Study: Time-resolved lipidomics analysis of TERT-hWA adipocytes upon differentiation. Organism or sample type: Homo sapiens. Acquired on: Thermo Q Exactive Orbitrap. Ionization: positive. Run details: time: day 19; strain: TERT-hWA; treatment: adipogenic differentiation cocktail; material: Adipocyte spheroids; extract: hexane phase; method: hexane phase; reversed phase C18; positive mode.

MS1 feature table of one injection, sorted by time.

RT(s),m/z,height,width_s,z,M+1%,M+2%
410,436.8577,2.9e4,42,-,-,-
412,516.4266,1.4e5,35,1,33,-
412,618.4518,5.9e4,11,-,-,-
412,452.3374,3.7e4,88,-,-,-
412,335.2212,3.0e4,35,-,-,-
415,488.3952,1.3e5,37,1,34,-
415,464.4311,7.9e4,32,-,-,-
415,513.3225,6.7e4,11,-,-,-
415,494.3537,3.4e4,24,-,-,-
415,316.2485,2.9e4,78,-,-,-
418,483.2880,3.8e4,21,-,-,-
418,439.8719,2.9e4,29,-,-,-
420,595.1375,1.4e5,11,-,-,-
420,492.8846,3.7e4,339,-,-,-
420,392.7957,3.0e4,94,-,-,-
420,557.4456,2.9e4,51,-,-,-
420,302.2327,2.5e4,56,-,-,-
423,490.3894,1.7e5,29,1,26,-
423,445.3317,1.4e5,29,1,25,-
423,467.3137,1.1e5,27,1,36,-
423,672.1307,6.6e4,21,-,-,-
423,673.1309,4.8e4,11,-,-,-
423,759.5019,4.2e4,16,-,-,-
423,293.8686,2.2e4,21,-,-,-
426,580.2283,2.4e5,16,1,51,29
426,687.4152,2.0e5,8,-,-,-
426,371.1011,7.5e4,19,-,-,-
426,340.3575,7.1e4,48,-,-,-
426,429.8437,3.6e4,88,-,-,-
426,421.8893,2.8e4,32,-,-,-
428,300.8956,1.3e5,632,-,-,-
428,1159.6849,1.2e5,13,1,80,47
428,420.4054,8.9e4,27,-,-,-
428,422.2903,3.4e4,37,-,-,-
428,304.2121,3.0e4,61,-,-,-
428,505.4007,2.7e4,14,-,-,-
431,432.3264,2.3e5,14,-,-,-
431,564.3669,9.1e4,13,-,-,-
431,402.8248,7.1e4,864,-,-,-
431,448.4002,5.0e4,40,-,-,-
431,508.8574,4.0e4,387,-,-,-
431,258.1703,3.9e4,290,-,-,-
431,552.7891,3.2e4,67,-,-,-
434,472.3386,8.0e4,43,-,-,-
434,901.6520,7.6e4,21,1,73,-
434,494.8305,5.8e4,347,-,-,-
434,291.8718,3.7e4,140,-,-,-
434,330.2639,3.1e4,46,-,-,-
434,280.0970,2.8e4,234,-,-,-
434,497.8309,2.6e4,24,-,-,-
436,447.3149,1.7e5,35,-,-,-
436,492.3677,1.6e5,38,1,30,-
436,447.3733,1.0e5,38,-,-,-
436,492.4351,8.9e4,40,-,-,-
436,603.4240,5.1e4,38,-,-,-
436,887.6379,4.6e4,40,-,-,-
439,368.8831,1.2e5,610,-,-,-
439,910.7135,9.6e4,16,1,61,-
439,537.3170,6.8e4,24,-,-,-
439,469.3569,6.2e4,32,-,-,-
442,366.3731,2.8e5,11,-,-,-
442,931.6430,2.3e5,19,1,48,25
442,859.6061,2.0e5,40,1,55,-
442,694.4595,1.9e5,11,1,42,-
442,666.4285,1.7e5,11,-,-,-
442,492.3752,1.2e5,22,-,-,-
442,289.1799,1.0e5,30,-,-,-
442,468.8155,7.5e4,749,-,-,-
442,376.3786,6.6e4,40,-,-,-
442,534.4161,6.3e4,40,-,-,-
442,349.2374,4.8e4,35,-,-,-
442,492.3571,4.6e4,32,-,-,-
442,529.3870,3.7e4,32,-,-,-
442,269.1748,3.2e4,207,-,-,-
442,557.4458,2.9e4,186,-,-,-
445,616.4369,1.5e5,11,-,-,-
445,358.8541,9.5e4,460,-,-,-
445,504.8604,5.3e4,299,-,-,-
445,608.4157,4.3e4,32,-,-,-
445,302.2327,3.9e4,46,-,-,-
445,271.2270,3.8e4,294,-,-,-
445,630.8057,3.5e4,350,-,-,-
447,256.8505,4.3e4,16,-,-,-
447,280.1753,3.1e4,145,-,-,-
450,459.3475,4.3e4,16,-,-,-
450,462.1468,4.2e4,170,-,-,-
450,324.2746,2.7e4,24,-,-,-
453,472.4369,2.0e5,27,1,31,-
453,444.4054,1.6e5,27,1,28,-
453,427.3789,9.9e4,24,-,-,-
453,276.1193,5.0e4,847,-,-,-
453,375.0669,3.0e4,124,-,-,-
455,724.5063,5.3e4,13,-,-,-
455,393.2874,4.1e4,96,-,-,-
458,649.4020,2.4e5,11,-,-,-
458,307.1905,1.9e5,13,-,-,-
458,436.8710,8.4e4,486,-,-,-
458,514.8761,4.3e4,309,-,-,-
458,368.8717,4.2e4,347,-,-,-
458,286.2016,3.3e4,274,-,-,-
458,313.2358,2.8e4,40,-,-,-
461,893.6856,4.2e4,19,-,-,-
461,524.3719,2.7e4,19,-,-,-
461,321.2056,2.6e4,27,-,-,-
461,262.2530,2.2e4,13,-,-,-
463,392.7959,3.1e4,73,-,-,-
463,350.8222,2.8e4,48,-,-,-
463,287.1546,2.7e4,92,-,-,-
466,562.4837,6.9e4,35,1,49,-
466,943.7005,5.2e4,19,-,-,-
466,740.7657,3.1e4,186,-,-,-
466,317.3053,2.7e4,105,-,-,-
466,280.2483,2.6e4,35,-,-,-
466,264.8527,2.3e4,16,-,-,-
469,463.3193,6.7e4,48,-,-,-
469,873.6224,4.2e4,16,-,-,-
469,359.8592,4.2e4,282,-,-,-
469,294.2277,3.0e4,16,-,-,-
472,448.4364,5.6e4,27,-,-,-
472,408.3111,3.2e4,180,-,-,-
472,552.7894,2.6e4,13,-,-,-
474,432.3003,6.6e4,11,-,-,-
474,414.3126,2.7e4,27,-,-,-
474,270.9779,2.5e4,24,-,-,-
474,563.3703,2.5e4,21,-,-,-
474,544.8940,2.4e4,35,-,-,-
474,337.2350,2.3e4,32,-,-,-
477,406.7850,2.4e4,30,-,-,-
480,538.1457,2.7e4,37,-,-,-
482,492.3855,1.4e5,11,-,-,-
482,648.1945,6.4e4,19,1,55,-
482,592.5520,4.8e4,13,-,-,-
482,450.3220,2.8e4,129,-,-,-
485,516.4268,2.7e5,24,1,32,-
485,722.4916,2.6e5,11,1,55,-
485,878.2839,2.0e5,11,1,74,62
485,521.3822,2.0e5,21,1,29,-
485,544.4582,1.7e5,24,1,37,-
485,677.4338,1.1e5,11,-,-,-
485,537.3564,7.3e4,21,-,-,-
485,266.1391,2.8e4,81,-,-,-
485,285.2427,2.5e4,19,-,-,-
488,594.4528,1.1e5,11,-,-,-
488,352.2483,3.4e4,35,-,-,-
488,497.8314,2.8e4,161,-,-,-
488,303.2898,2.4e4,35,-,-,-
490,490.3933,2.6e5,16,1,26,-
490,467.3173,2.0e5,19,1,28,-
490,393.3395,1.4e5,24,-,-,-
490,746.1501,7.6e4,21,1,73,52
490,371.1016,6.6e4,16,-,-,-
490,445.3353,5.8e4,19,-,-,-
490,259.1234,2.7e4,38,-,-,-
490,565.8195,2.6e4,24,-,-,-
490,253.1425,2.5e4,21,-,-,-
493,462.1474,2.8e5,13,1,34,21
493,497.3611,2.2e5,32,1,32,-
493,513.3368,5.3e4,32,-,-,-
493,483.2916,4.2e4,16,-,-,-
493,295.2119,3.4e4,274,-,-,-
496,654.2479,2.2e5,16,1,58,43
496,475.3791,2.1e5,32,1,36,-
496,506.3689,2.7e4,43,-,-,-
498,409.2722,3.5e4,151,-,-,-
498,348.3476,3.0e4,134,-,-,-
498,436.4002,2.3e4,43,-,-,-
501,365.3461,2.7e4,73,-,-,-
504,576.4667,2.8e5,16,1,37,-
504,569.3642,1.1e5,16,-,-,-
504,679.4496,5.9e4,19,-,-,-
504,257.0999,2.7e4,46,-,-,-
504,430.3899,2.5e4,35,-,-,-
504,404.8221,2.2e4,25,-,-,-
506,569.3857,1.7e5,16,1,29,-
506,724.5077,1.1e5,19,1,50,-
506,564.4301,9.9e4,16,-,-,-
506,585.3576,6.0e4,13,-,-,-
506,592.4613,5.9e4,16,-,-,-
506,696.4761,4.3e4,11,-,-,-
506,332.3314,4.1e4,495,-,-,-
506,701.4317,4.0e4,13,-,-,-
506,285.1312,3.1e4,24,-,-,-
509,320.2073,2.3e4,35,-,-,-
512,548.5258,7.4e4,16,-,-,-
514,394.4050,1.1e5,11,-,-,-
514,492.8852,2.7e4,43,-,-,-
517,608.4687,1.7e5,11,1,42,-
517,506.4007,1.1e5,11,-,-,-
517,404.4105,4.4e4,27,-,-,-
517,820.7786,2.6e4,49,-,-,-
517,563.3709,2.6e4,44,-,-,-
517,361.8563,2.4e4,41,-,-,-
520,1194.8210,2.4e5,11,1,97,38
520,294.2644,2.6e4,52,-,-,-
520,350.2179,2.4e4,24,-,-,-
520,434.7814,2.4e4,16,-,-,-
520,310.2013,2.2e4,16,-,-,-
523,534.4530,4.9e4,41,-,-,-
523,316.2850,2.2e4,22,-,-,-
523,528.7717,2.2e4,46,-,-,-
